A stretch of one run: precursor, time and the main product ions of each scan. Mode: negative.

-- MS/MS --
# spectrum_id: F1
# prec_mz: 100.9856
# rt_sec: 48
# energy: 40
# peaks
52.446   0.856
56.996   1.000
63.738   0.703
74.802   0.987
94.415   0.817

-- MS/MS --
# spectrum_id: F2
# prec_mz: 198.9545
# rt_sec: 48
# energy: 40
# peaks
51.960   0.057
93.034   0.252
180.944   0.222
198.955   1.000

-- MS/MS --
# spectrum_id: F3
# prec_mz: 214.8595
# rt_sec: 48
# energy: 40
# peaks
114.934   0.337
116.928   0.320
197.857   1.000
199.998   0.036
214.860   0.698

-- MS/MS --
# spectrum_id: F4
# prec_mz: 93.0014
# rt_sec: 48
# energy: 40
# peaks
65.040   1.000
74.991   0.402
76.988   0.329

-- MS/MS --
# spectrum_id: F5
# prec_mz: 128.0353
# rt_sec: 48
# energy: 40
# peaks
61.898   0.370
119.979   0.419
128.035   1.000

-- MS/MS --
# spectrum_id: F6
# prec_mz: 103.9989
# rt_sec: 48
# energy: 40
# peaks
51.259   1.000
53.461   0.765
65.223   0.975

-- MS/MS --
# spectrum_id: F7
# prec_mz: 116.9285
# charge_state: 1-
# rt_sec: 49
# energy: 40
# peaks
100.926   1.000

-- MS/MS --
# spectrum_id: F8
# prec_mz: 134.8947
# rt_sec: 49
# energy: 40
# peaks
93.035   0.021
99.926   0.042
107.029   0.015
134.895   1.000

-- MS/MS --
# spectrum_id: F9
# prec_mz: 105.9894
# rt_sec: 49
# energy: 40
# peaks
52.844   0.119
59.996   1.000
78.959   0.887
105.990   0.149

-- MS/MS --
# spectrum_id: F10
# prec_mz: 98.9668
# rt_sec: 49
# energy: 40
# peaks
56.819   0.991
63.082   1.000

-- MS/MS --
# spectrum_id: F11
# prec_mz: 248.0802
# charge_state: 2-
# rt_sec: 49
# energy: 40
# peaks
66.005   0.039
77.976   0.045
79.958   0.040
106.585   0.045
152.508   0.041
176.993   0.050
184.002   0.619
184.504   0.113
248.080   1.000
455.560   0.043

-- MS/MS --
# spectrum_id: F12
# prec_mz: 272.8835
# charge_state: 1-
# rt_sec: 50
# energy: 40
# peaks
61.988   0.043
116.929   1.000
236.863   0.034
254.873   0.036
272.884   0.320

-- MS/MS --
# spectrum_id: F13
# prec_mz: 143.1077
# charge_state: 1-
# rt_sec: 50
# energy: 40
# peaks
71.624   0.252
84.950   0.267
91.482   0.222
99.926   1.000
140.608   0.297

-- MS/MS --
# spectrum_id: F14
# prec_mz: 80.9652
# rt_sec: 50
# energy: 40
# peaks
78.959   0.062
80.965   1.000

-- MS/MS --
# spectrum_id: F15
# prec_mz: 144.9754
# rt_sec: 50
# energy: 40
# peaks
67.049   1.000
72.243   0.898
99.081   0.931
132.002   0.937

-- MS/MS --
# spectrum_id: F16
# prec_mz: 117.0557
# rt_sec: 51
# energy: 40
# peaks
99.926   1.000

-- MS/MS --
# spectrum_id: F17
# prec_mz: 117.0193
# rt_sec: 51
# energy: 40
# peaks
99.926   1.000

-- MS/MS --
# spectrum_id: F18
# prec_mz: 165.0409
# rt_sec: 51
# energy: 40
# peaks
74.991   0.093
91.022   0.062
92.025   0.036
98.934   0.038
121.029   0.548
136.053   0.054
137.024   0.040
147.893   0.086
149.010   1.000
165.042   0.185

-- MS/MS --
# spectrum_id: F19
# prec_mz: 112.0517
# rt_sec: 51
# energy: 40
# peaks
52.030   0.180
62.476   0.183
72.473   0.165
76.870   0.173
76.969   0.189
90.789   0.175
112.052   1.000

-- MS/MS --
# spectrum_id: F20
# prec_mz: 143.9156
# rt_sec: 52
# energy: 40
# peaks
72.065   0.169
99.926   1.000

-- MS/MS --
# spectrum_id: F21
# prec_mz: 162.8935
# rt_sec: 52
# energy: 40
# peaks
73.073   0.015
89.043   0.019
104.988   0.013
108.054   0.013
116.921   0.107
133.066   0.065
145.891   0.068
147.081   0.015
157.024   0.013
162.894   1.000

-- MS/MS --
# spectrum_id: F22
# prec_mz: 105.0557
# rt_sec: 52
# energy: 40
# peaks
57.098   0.884
57.227   0.990
62.516   0.785
78.538   0.923
78.615   1.000

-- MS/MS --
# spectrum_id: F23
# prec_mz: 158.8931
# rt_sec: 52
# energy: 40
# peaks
97.066   0.076
108.038   0.035
109.896   0.039
113.097   0.035
115.076   0.116
141.891   0.070
158.893   1.000

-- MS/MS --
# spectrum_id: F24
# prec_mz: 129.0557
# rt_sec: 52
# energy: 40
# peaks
51.724   0.902
53.612   0.947
60.559   0.853
82.496   1.000
88.357   0.944
122.787   0.907

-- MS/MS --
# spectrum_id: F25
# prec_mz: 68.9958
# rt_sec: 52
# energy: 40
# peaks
65.954   0.052
66.637   0.049
68.996   1.000

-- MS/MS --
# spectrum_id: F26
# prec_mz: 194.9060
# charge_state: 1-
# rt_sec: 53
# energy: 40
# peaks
107.014   0.031
116.929   0.052
117.929   0.073
135.009   0.181
153.019   0.047
160.893   0.060
177.895   1.000
178.903   0.144
181.002   0.596

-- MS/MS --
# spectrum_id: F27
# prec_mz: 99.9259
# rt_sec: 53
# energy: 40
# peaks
60.947   0.033
62.988   0.033
83.694   0.042
99.926   1.000

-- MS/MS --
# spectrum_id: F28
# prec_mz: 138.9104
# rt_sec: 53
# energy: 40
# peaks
95.905   0.102
109.025   0.302
115.921   1.000
138.910   0.443

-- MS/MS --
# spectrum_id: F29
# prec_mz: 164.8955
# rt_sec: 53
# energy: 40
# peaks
74.991   0.104
96.059   0.032
121.029   0.430
147.893   0.068
149.010   0.994
150.031   0.037
164.896   1.000

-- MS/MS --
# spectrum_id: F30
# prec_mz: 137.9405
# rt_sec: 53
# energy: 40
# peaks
108.022   1.000
111.938   0.266
115.957   0.033
137.940   0.138

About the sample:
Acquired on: Thermo Q Exactive HF-X Orbitrap
Preparation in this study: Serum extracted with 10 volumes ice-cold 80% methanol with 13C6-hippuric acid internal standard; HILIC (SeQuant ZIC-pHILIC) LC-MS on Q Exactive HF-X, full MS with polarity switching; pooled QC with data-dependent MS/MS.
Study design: Mice were infected intraperitoneally with Escherichia coli and serum was collected 48 hours later to study changes in microbial metabolites. Infected mice are compared with uninfected controls by non-targeted metabolomics.
Method: negative ion data-dependent MS/MS
Run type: pooled QC
Sample: chromatography: HILIC; SeQuant ZIC- pHILIC (150 x 2.1mm,5um); material: Blood (serum)
Title: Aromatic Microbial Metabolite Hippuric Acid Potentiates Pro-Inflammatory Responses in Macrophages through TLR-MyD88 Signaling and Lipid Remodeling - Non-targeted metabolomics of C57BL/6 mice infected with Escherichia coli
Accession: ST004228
